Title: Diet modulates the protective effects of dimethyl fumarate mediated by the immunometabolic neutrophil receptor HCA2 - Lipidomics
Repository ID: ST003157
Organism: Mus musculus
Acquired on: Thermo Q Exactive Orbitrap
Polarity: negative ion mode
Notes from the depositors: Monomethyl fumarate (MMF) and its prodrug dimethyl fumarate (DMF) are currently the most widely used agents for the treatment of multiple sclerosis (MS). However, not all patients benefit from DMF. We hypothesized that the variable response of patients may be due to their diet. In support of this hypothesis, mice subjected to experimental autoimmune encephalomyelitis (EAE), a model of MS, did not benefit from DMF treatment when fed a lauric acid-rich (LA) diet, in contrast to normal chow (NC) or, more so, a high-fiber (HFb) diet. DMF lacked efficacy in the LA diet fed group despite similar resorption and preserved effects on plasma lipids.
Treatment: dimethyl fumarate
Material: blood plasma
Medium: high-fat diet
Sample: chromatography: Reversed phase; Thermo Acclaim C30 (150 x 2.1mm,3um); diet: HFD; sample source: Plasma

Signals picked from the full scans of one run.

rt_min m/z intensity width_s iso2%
15.00 624.5941 1.7e5 12 -
15.00 984.6259 1.7e5 34 -
15.00 874.5969 1.7e5 15 -
15.00 800.6178 1.5e5 24 -
15.05 1644.3378 7.6e5 12 55
15.05 902.6115 6.2e5 18 -
15.05 1712.3251 5.4e5 12 56
15.05 592.5679 5.4e5 12 -
15.05 774.6025 5.3e5 15 -
15.05 1780.3108 4.1e5 15 63
15.05 1279.8264 3.5e5 12 -
15.05 1848.2965 3.0e5 12 58
15.05 970.5983 2.1e5 18 -
15.05 992.7128 1.8e5 12 -
15.05 1916.2818 1.6e5 12 74
15.05 1038.5860 1.5e5 18 -
15.05 670.5998 1.2e5 12 -
15.05 996.6152 1.0e5 26 -
15.05 1784.2787 9.2e4 15 -
15.05 1094.5831 8.2e4 36 -
15.05 1162.5713 6.1e4 38 -
15.10 1686.3087 7.6e5 15 55
15.10 1754.2951 6.1e5 15 45
15.10 1822.2809 4.7e5 12 50
15.10 913.6690 3.3e5 18 -
15.10 1045.5774 3.1e5 18 -
15.10 863.6863 3.1e5 15 -
15.10 889.6206 2.5e5 21 42
15.10 875.6898 2.3e5 12 -
15.10 769.6235 2.2e5 12 -
15.10 991.6061 2.0e5 15 -
15.10 1958.2577 1.8e5 12 65
15.10 890.5536 1.8e5 12 -
15.10 1622.2820 1.6e5 15 -
15.10 2026.2356 1.6e5 22 -
15.10 1052.6112 1.5e5 34 -
15.10 1984.2729 1.2e5 12 -
15.10 961.6185 1.2e5 12 -
15.10 1120.5985 1.1e5 21 -
15.10 2053.2596 1.0e5 15 -
15.10 2028.2452 9.8e4 12 -
15.10 1253.6022 9.5e4 20 -
15.10 773.5911 9.0e4 25 -
15.10 839.6293 8.6e4 15 -
15.10 1064.6005 7.7e4 18 -
15.10 1229.5541 7.1e4 21 -
15.10 1079.6427 6.5e4 24 -
15.10 1174.5586 5.6e4 18 -
15.15 1171.5981 6.5e5 21 21
15.15 916.5676 6.0e5 15 20
15.15 977.5909 4.6e5 18 31
15.15 830.6737 4.5e5 12 -
15.15 821.6326 4.5e5 15 33
15.15 1567.2513 4.4e5 12 -
15.15 984.5553 4.1e5 15 23
15.15 1239.5841 3.8e5 23 20
15.15 876.6840 3.4e5 12 -
15.15 1890.2693 3.0e5 12 65
15.15 822.5655 3.0e5 12 -
15.15 1635.2366 2.7e5 12 -
15.15 892.6474 2.7e5 18 -
15.15 1113.5656 2.3e5 21 -
15.15 1049.6403 2.0e5 18 -
15.15 999.5733 1.9e5 15 -
15.15 981.6532 1.9e5 15 -
15.15 926.5229 1.8e5 13 -
15.15 1181.5533 1.7e5 21 -
15.15 931.5868 1.7e5 15 -
15.15 1067.5601 1.4e5 15 -
15.15 1249.5383 1.2e5 20 -
15.15 1836.2883 1.1e5 12 -
15.15 1027.5949 9.3e4 21 -
15.15 959.6086 9.2e4 15 -
15.15 2609.9315 7.5e4 12 -
15.15 1147.6350 7.5e4 15 -
15.15 1256.5736 7.2e4 38 -
15.15 315.0414 6.7e4 23 -
15.15 1127.5801 5.9e4 15 -
15.15 827.5669 5.6e4 86 -
15.20 883.6925 2.8e5 18 -
15.20 1052.5433 2.3e5 13 -
15.20 912.6331 2.0e5 20 -
15.20 938.7838 1.8e5 10 -
15.20 1093.5793 1.7e5 36 -
15.20 784.6213 1.7e5 15 -
15.20 1117.6284 1.4e5 18 -
15.20 1120.5296 1.3e5 13 -
15.20 1185.6143 1.2e5 21 -
15.20 1135.5492 1.0e5 15 -
15.20 1188.5844 9.2e4 18 -
15.20 1321.5872 8.1e4 20 -
15.20 1317.5290 7.1e4 20 -
15.20 997.6177 5.4e4 12 -
15.25 990.6499 4.5e5 14 21
15.25 1102.8523 4.3e5 12 -
15.25 936.6727 3.9e5 14 -
15.25 680.5767 3.4e5 12 -
15.25 707.5960 3.2e5 12 -
15.25 868.6893 2.9e5 12 -
15.25 1307.5718 2.3e5 20 -
